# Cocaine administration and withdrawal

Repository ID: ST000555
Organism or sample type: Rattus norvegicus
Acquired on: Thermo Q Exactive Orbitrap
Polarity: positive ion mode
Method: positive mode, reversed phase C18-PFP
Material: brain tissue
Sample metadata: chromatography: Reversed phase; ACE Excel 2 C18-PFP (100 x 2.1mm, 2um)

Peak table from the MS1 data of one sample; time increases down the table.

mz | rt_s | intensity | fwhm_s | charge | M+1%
347.2 | 251 | 4.6e4 | 3 | - | -
298.2 | 251 | 8.4e4 | 2 | - | -
315.1 | 251 | 5.3e4 | 3 | - | -
299.2 | 251 | 4.9e4 | 3 | - | -
316.1 | 251 | 4.7e4 | 2 | - | -
314.2 | 251 | 3.4e4 | 3 | - | -
852.3 | 251 | 2.5e4 | 3 | - | -
466.2 | 252 | 8.0e4 | 2 | - | -
458.8 | 252 | 5.4e4 | 2 | - | -
459.9 | 252 | 3.5e4 | 3 | - | -
902.2 | 252 | 3.0e4 | 3 | - | -
960.6 | 252 | 2.9e4 | 4 | - | -
690.0 | 252 | 2.8e4 | 3 | - | -
968.9 | 252 | 2.8e4 | 5 | - | -
911.4 | 252 | 2.6e4 | 4 | - | -
453.1 | 252 | 6.6e4 | 2 | - | -
447.4 | 252 | 4.6e4 | 2 | - | -
678.8 | 252 | 3.2e4 | 3 | - | -
855.0 | 252 | 2.7e4 | 3 | - | -
362.2 | 252 | 2.5e4 | 3 | - | -
224.2 | 252 | 5.9e4 | 3 | - | -
991.1 | 252 | 3.5e4 | 3 | - | -
927.9 | 252 | 3.4e4 | 3 | 1 | 61
999.1 | 252 | 2.9e4 | 2 | - | -
933.4 | 252 | 2.4e4 | 3 | 1 | 69
204.9 | 253 | 1.0e5 | 31 | - | -
977.9 | 253 | 3.1e4 | 2 | - | -
869.7 | 253 | 3.0e4 | 2 | - | -
493.3 | 253 | 2.8e4 | 6 | - | -
969.9 | 253 | 2.5e4 | 2 | - | -
481.4 | 253 | 2.4e4 | 2 | - | -
467.6 | 253 | 9.4e4 | 2 | - | -
473.4 | 253 | 8.4e4 | 2 | - | -
480.7 | 253 | 7.8e4 | 2 | - | -
206.9 | 253 | 7.2e4 | 25 | - | -
474.6 | 253 | 5.7e4 | 2 | 1 | 25
462.5 | 253 | 3.1e4 | 2 | - | -
700.9 | 253 | 3.0e4 | 3 | - | -
712.1 | 253 | 2.9e4 | 3 | - | -
988.1 | 253 | 2.6e4 | 3 | - | -
